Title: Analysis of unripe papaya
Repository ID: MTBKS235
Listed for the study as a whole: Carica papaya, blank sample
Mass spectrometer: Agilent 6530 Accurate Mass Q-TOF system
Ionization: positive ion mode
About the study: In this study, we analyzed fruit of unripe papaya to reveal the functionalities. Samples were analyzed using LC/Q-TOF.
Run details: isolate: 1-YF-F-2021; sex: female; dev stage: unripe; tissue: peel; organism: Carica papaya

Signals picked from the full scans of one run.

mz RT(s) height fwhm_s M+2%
215.101 110 1.9e3 5 -
246.180 110 1.4e3 4 -
175.223 111 1.7e3 2 -
320.036 111 1.5e3 4 -
173.014 111 1.4e3 2 -
326.130 111 2.5e3 3 -
276.047 111 1.9e3 4 -
182.985 111 1.8e3 3 -
231.977 111 1.5e3 3 -
305.152 111 1.4e3 4 -
199.997 111 1.5e3 5 -
115.049 111 1.4e3 6 -
317.094 112 2.8e3 4 -
480.078 112 2.7e3 5 -
202.070 112 2.1e3 7 -
393.089 112 2.1e3 6 -
239.098 112 1.4e3 3 -
203.100 112 1.3e3 3 -
284.078 112 2.7e3 2 -
70.029 112 1.9e3 6 -
447.008 112 1.6e3 2 -
212.075 112 1.6e3 2 -
348.028 112 1.4e3 6 -
98.023 113 2.7e3 6 -
154.969 113 1.3e3 3 -
232.080 113 1.2e3 5 -
154.049 113 1.8e3 5 -
725.244 113 2.8e3 5 -
112.038 113 1.3e3 2 -
213.083 113 1.3e3 2 -
249.113 113 2.6e3 2 -
194.046 113 2.2e3 3 -
642.130 113 2.1e3 4 -
231.100 113 1.6e3 10 -
60.080 114 2.7e3 6 -
349.033 114 2.5e3 8 -
116.976 114 1.3e3 2 -
241.081 114 3.0e3 7 -
197.092 114 1.2e3 4 -
284.078 114 2.3e3 1 -
447.009 114 2.1e3 5 -
200.052 114 1.9e3 4 -
132.059 114 1.8e3 3 -
149.071 115 2.4e3 2 -
292.117 115 2.4e3 3 -
269.112 115 1.6e3 2 -
105.192 115 1.5e3 6 -
152.033 115 1.3e3 6 -
56.050 115 1.2e3 5 -
242.067 115 2.0e3 7 -
262.105 115 1.7e3 8 -
189.150 115 1.4e3 2 -
529.093 115 1.4e3 2 -
150.061 115 1.2e3 7 -
294.002 116 2.2e3 1 -
262.101 116 1.6e3 4 -
366.035 116 1.3e3 3 -
367.044 116 2.6e3 3 -
225.087 116 1.6e3 6 -
114.054 116 1.4e3 5 -
265.104 116 2.4e3 6 -
157.998 116 2.1e3 2 -
132.062 116 1.8e3 3 -
274.105 116 1.7e3 5 -
128.069 116 1.4e3 4 -
199.023 116 3.0e3 2 -
130.973 116 1.9e3 4 -
121.139 117 1.8e3 22 -
299.062 117 1.5e3 4 -
87.119 117 1.3e3 1 -
529.093 117 1.8e3 2 -
144.064 117 1.4e3 6 -
126.955 117 1.3e3 1 -
198.968 117 2.1e3 2 -
448.171 117 1.3e3 4 -
235.095 117 1.9e3 11 -
448.164 117 1.4e3 2 -
431.045 118 1.2e3 5 -
432.170 118 2.0e3 4 -
307.008 118 1.7e3 5 -
73.029 118 1.5e3 8 -
462.179 118 2.0e3 4 -
443.040 118 1.6e3 3 -
261.094 118 1.4e3 2 -
299.057 118 1.2e3 3 -
267.253 118 2.3e3 4 -
298.562 118 1.7e3 4 -
513.031 119 2.9e3 5 -
190.019 119 2.5e3 7 -
477.171 119 2.2e3 3 -
109.028 119 2.0e3 7 -
328.105 119 1.7e3 6 -
491.176 119 1.3e3 4 -
416.054 119 1.3e3 4 -
118.086 119 2.3e3 6 -
98.058 119 1.8e3 9 -
275.011 119 1.7e3 2 -
114.054 119 1.4e3 2 -
99.043 119 3.1e3 9 -
324.015 119 2.7e3 6 -
